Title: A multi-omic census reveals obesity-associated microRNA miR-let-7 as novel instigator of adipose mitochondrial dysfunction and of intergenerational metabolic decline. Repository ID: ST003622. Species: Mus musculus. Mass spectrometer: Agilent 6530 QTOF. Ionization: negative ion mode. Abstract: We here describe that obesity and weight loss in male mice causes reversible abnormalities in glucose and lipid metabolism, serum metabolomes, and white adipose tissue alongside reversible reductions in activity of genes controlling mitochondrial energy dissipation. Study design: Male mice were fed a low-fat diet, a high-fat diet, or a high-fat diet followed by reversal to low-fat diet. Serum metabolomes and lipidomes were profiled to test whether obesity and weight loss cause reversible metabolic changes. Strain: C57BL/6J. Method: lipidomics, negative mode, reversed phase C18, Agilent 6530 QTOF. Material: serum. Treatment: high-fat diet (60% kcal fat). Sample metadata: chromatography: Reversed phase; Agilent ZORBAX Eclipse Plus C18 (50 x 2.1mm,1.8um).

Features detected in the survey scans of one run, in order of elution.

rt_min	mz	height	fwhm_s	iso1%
11.23	423.143	1.5e3	15	-
11.23	202.035	1.5e3	21	-
11.23	396.986	1.1e3	5	-
11.23	161.047	1.1e3	14	-
11.24	256.239	2.9e3	45	-
11.24	367.360	1.8e3	21	-
11.24	239.001	1.7e3	15	-
11.24	282.978	1.5e3	9	-
11.24	529.016	1.4e3	6	-
11.25	389.031	2.0e3	30	-
11.25	225.027	2.0e3	6	-
11.25	464.139	1.2e3	23	-
11.26	440.997	1.7e3	5	-
11.26	397.228	1.6e3	41	-
11.27	520.971	2.0e3	42	-
11.27	284.270	1.5e3	26	-
11.27	792.862	1.3e3	33	-
11.27	410.316	1.1e3	47	-
11.27	306.220	1.1e3	7	-
11.27	656.887	1.1e3	13	-
11.27	288.019	2.7e3	22	-
11.27	113.073	2.2e3	9	-
11.27	234.980	1.2e3	11	-
11.28	359.001	2.0e3	16	-
11.28	269.248	2.0e3	14	-
11.28	179.062	1.6e3	5	-
11.28	241.220	1.5e3	23	-
11.28	478.993	1.5e3	21	-
11.28	181.074	1.4e3	13	-
11.28	292.204	1.2e3	11	-
11.29	319.234	2.6e3	38	-
11.29	339.204	1.7e3	42	-
11.29	159.114	1.5e3	5	-
11.29	365.268	1.5e3	16	-
11.29	635.028	1.3e3	11	-
11.30	353.207	2.5e3	51	-
11.30	337.234	2.5e3	24	-
11.30	605.008	1.8e3	16	-
11.30	373.203	1.4e3	10	-
11.31	482.154	1.5e3	196	-
